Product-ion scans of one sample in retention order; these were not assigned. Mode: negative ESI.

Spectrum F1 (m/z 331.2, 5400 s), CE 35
181.1   2
201.3   1
251.3   15
251.9   2
253.2   12
263.4   2
268.3   7
269.2   8
274.2   1
285.3   1
287.3   5
295.1   2
301.2   1
311.7   5
312.7   7
313.3   100
314.2   1
317.1   2

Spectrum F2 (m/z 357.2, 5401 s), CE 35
126.0   2
171.1   1
172.9   2
187.1   1
199.0   1
201.1   5
203.0   1
215.2   3
217.0   2
227.2   2
229.1   3
243.1   3
259.2   2
263.2   1
269.2   2
271.2   3
285.3   4
287.2   3
295.5   1
297.5   3
299.3   3
311.3   2
313.1   5
321.2   1
323.3   5
325.2   2
339.2   100
341.2   24

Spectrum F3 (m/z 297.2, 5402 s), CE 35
143.0   1
167.2   3
181.4   2
183.1   25
184.0   8
197.0   3
199.0   2
209.2   2
211.2   2
213.3   3
223.2   3
225.3   2
227.0   2
229.3   2
233.3   2
235.1   4
237.3   6
238.5   2
241.2   2
252.1   2
253.3   100
254.3   3
259.0   2
261.9   32
279.2   40
279.9   7
281.3   2
282.0   1

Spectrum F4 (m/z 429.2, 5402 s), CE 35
159.8   9
229.2   6
242.6   18
257.9   8
259.1   12
263.4   29
325.4   26
329.2   5
339.4   76
341.3   84
343.6   7
351.2   6
355.4   22
357.3   30
368.4   15
369.0   13
371.6   12
373.4   6
374.3   9
383.3   17
385.1   19
388.7   7
393.2   20
395.3   15
400.1   9
410.6   30
411.3   100
429.4   7

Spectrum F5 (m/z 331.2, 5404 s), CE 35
121.0   2
167.0   2
180.9   1
203.1   2
211.2   1
251.3   14
253.2   8
257.2   4
268.2   11
269.2   1
271.1   2
273.9   1
275.3   5
285.1   4
287.3   6
289.8   1
293.0   2
295.3   5
297.2   1
304.2   1
313.2   100

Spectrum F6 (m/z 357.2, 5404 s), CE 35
169.1   1
171.0   2
173.0   2
185.0   3
187.1   3
199.1   2
201.2   3
215.2   3
241.2   2
243.1   2
245.1   2
257.2   4
259.2   2
269.3   2
271.3   3
273.3   2
283.0   2
285.2   3
299.3   6
311.2   2
312.9   2
315.4   4
321.5   2
323.2   3
325.1   2
339.3   100
339.9   2
341.3   26

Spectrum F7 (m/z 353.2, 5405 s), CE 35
118.8   2
128.9   1
169.3   1
177.0   2
179.1   2
183.0   2
184.2   1
198.1   1
217.1   2
241.0   2
257.4   1
259.4   16
267.2   1
277.3   2
283.1   7
285.2   3
303.4   2
309.3   5
311.2   4
315.0   4
335.2   100
336.2   5
337.2   20

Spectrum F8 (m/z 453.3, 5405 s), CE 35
201.0   2
256.4   1
384.6   1
391.2   2
393.5   1
407.4   100
417.3   2
430.6   1
435.2   7

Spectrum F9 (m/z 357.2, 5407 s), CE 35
171.1   2
173.0   1
173.9   1
187.0   2
201.0   2
213.0   2
215.3   3
229.1   3
241.3   1
243.3   4
255.3   1
257.2   2
263.2   2
271.1   4
283.3   2
285.2   4
287.2   2
289.5   1
295.5   1
297.3   3
299.3   4
313.2   4
315.0   5
321.2   2
323.4   7
325.3   3
339.2   100
341.3   25

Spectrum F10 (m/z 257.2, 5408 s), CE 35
93.1   2
127.1   2
171.0   2
171.9   5
177.1   9
179.2   5
183.2   4
185.0   2
189.0   6
195.2   20
196.0   3
197.0   3
199.1   16
202.7   3
204.7   3
211.2   40
213.0   34
214.4   6
221.1   34
229.0   12
237.2   15
239.2   100
241.2   25

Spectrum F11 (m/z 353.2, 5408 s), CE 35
182.8   2
184.0   2
197.1   2
199.1   2
223.2   3
241.3   1
251.3   1
252.2   1
255.5   1
257.1   2
259.3   10
267.3   1
278.2   1
285.3   2
291.5   3
295.1   2
297.1   3
305.4   1
307.0   5
309.3   5
311.6   1
316.1   1
317.2   2
325.4   3
335.3   100
336.0   4
337.2   22
343.7   2

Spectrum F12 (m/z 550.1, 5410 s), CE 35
201.8   13
202.9   4
219.9   100
253.9   3
299.5   3
313.4   4
338.1   5
377.7   4
406.0   4
449.9   5
454.1   96
459.3   3
477.3   5
481.8   3
490.4   5
495.7   3
504.0   9
505.3   8
506.0   17
507.3   5
511.2   5
512.2   5
513.6   6
514.2   69
531.1   9
532.3   15
533.2   7
535.4   7

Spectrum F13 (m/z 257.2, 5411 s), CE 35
96.9   2
127.1   2
129.0   3
129.8   3
137.2   6
143.4   3
153.0   5
157.0   2
167.1   2
175.1   3
177.0   4
178.9   8
183.1   7
191.1   9
195.1   6
197.1   6
202.9   7
211.2   29
213.1   45
219.4   2
220.8   32
221.7   7
227.3   6
239.2   100
241.2   24
243.0   3

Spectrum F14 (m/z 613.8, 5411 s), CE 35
269.3   18
280.1   10
291.2   14
300.1   10
301.1   10
333.5   26
345.1   12
367.5   16
395.2   12
413.1   32
430.2   17
451.3   14
455.5   13
498.0   26
525.5   20
551.2   18
556.1   12
567.0   100
568.0   30
570.2   35
575.3   58
578.6   14
585.1   18
586.7   10
595.4   98
596.4   27
598.7   15
610.1   18

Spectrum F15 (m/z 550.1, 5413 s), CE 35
167.0   2
177.8   2
201.8   10
218.1   5
219.9   54
235.9   2
254.3   2
257.1   2
330.1   3
375.2   2
428.4   2
454.2   100
455.4   2
470.6   2
471.3   2
481.4   2
482.6   3
503.7   4
504.8   10
506.5   7
512.0   4
514.3   40
514.9   2
526.3   3
530.6   4
531.5   5
532.5   9
535.1   2

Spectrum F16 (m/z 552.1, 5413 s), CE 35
201.9   8
203.9   15
219.8   30
221.3   8
221.9   76
258.0   3
299.1   3
321.7   3
448.3   4
454.1   7
455.3   31
456.3   100
477.4   8
489.5   6
491.1   4
504.1   3
505.1   3
506.4   9
507.2   13
514.1   8
515.4   18
516.2   21
522.0   3
533.5   18
534.3   7
535.3   9
537.3   4
543.4   3

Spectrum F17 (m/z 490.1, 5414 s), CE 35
343.0   1
418.2   2
443.2   3
444.4   1
445.4   2
452.3   3
454.3   100
455.3   3
471.4   2
472.2   2

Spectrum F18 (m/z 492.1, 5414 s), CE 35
445.3   3
446.2   1
448.2   1
454.2   43
455.4   13
456.3   100
457.3   5
474.0   5
475.5   3

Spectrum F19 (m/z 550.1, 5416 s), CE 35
167.0   1
201.9   16
207.0   1
217.6   3
219.9   67
307.3   3
335.5   1
401.6   1
454.2   100
454.8   2
465.3   1
481.3   2
493.3   2
503.0   4
504.2   2
505.2   3
506.2   5
507.3   1
513.2   5
514.3   31
530.2   1
531.4   4
532.4   5
533.2   3
535.3   2

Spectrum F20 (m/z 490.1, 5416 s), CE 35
200.9   1
443.7   1
444.3   2
445.4   2
452.3   3
454.2   100
455.3   2
471.5   2
472.3   2

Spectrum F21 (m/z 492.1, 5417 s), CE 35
200.8   1
238.7   1
320.0   1
389.8   2
435.2   2
446.3   5
447.7   3
454.2   44
455.3   21
456.3   100
457.4   3
473.7   6
474.6   2
475.5   2
477.2   2

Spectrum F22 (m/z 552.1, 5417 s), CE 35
201.8   9
202.8   4
203.8   8
219.9   23
220.9   9
221.9   74
268.9   4
300.0   4
329.3   5
421.8   4
453.9   5
455.3   23
456.3   100
479.2   9
483.5   3
489.6   6
494.5   3
495.4   4
497.3   4
506.3   10
507.3   8
508.4   3
514.1   16
515.6   16
516.3   15
533.2   17
534.3   13
535.1   7

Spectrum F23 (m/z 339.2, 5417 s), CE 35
127.1   1
129.1   3
169.3   1
183.0   33
184.0   5
197.1   4
225.3   4
245.3   4
271.3   8
275.2   3
277.3   1
279.3   2
281.1   1
283.1   1
285.1   4
295.3   7
296.2   1
297.8   1
304.3   1
311.5   2
319.4   1
321.3   100
322.0   3
323.4   38
339.2   2

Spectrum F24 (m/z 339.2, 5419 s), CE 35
143.8   1
169.9   3
183.0   18
184.0   2
197.0   6
199.2   1
209.4   2
226.2   1
238.9   2
245.3   2
267.4   2
271.2   5
275.2   3
275.9   1
277.2   2
279.4   1
285.0   1
295.2   6
297.1   1
311.4   9
321.3   100
322.1   2
323.3   43
339.2   4

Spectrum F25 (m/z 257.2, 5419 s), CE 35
74.8   4
92.7   4
113.1   3
130.8   3
137.0   4
139.3   3
163.2   2
170.9   1
177.2   2
183.1   6
185.0   2
195.2   6
197.1   19
198.1   11
199.2   3
203.2   3
211.2   39
212.4   2
213.1   35
214.3   3
220.7   16
221.3   2
229.2   2
237.3   2
239.1   100
241.3   14
242.8   1
257.3   4

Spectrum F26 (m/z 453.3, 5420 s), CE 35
147.1   2
200.8   5
241.2   1
270.9   1
323.5   2
339.6   2
349.9   1
393.1   2
399.4   2
406.3   1
407.4   100
408.6   4
409.7   2
411.3   1
417.3   4
421.5   1
424.6   2
425.4   2
430.6   3
435.1   12
439.3   3

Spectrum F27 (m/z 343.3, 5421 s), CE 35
159.0   1
185.2   2
194.9   2
207.1   3
249.4   1
269.1   1
280.2   2
281.3   2
283.3   2
297.5   2
299.2   4
308.1   1
310.1   1
311.1   6
315.0   2
325.3   100
326.1   4
327.3   8
343.4   2

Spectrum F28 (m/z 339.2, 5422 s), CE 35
131.0   1
143.0   2
159.1   2
169.9   5
183.0   36
184.0   5
198.2   2
225.2   3
239.2   3
245.4   3
267.1   1
268.2   4
271.3   13
275.4   6
277.2   5
285.0   3
291.0   4
294.3   2
295.1   12
297.0   5
303.3   3
304.0   2
311.3   7
319.4   3
321.2   100
322.1   6
323.4   48
339.3   2

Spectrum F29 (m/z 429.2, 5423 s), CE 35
184.9   11
201.1   11
211.0   10
263.4   12
269.2   18
281.2   23
321.0   15
323.6   18
339.5   21
341.3   66
343.3   14
348.8   10
356.0   14
369.2   14
371.7   10
383.3   16
385.1   52
385.8   61
393.4   23
395.6   33
399.5   26
402.2   31
407.3   12
410.8   100
411.6   58
412.5   16
413.2   23
414.3   13

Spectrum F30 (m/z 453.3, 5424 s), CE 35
154.9   2
200.9   16
248.7   1
277.3   1
367.2   1
369.1   1
395.1   1
407.4   100
408.9   3
409.6   2
411.2   2
415.3   2
417.3   4
425.0   2
435.2   14
439.3   3
444.7   4

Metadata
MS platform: LTQ-FT (Thermo Fisher Scientific)
Run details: blank or medium control
Project: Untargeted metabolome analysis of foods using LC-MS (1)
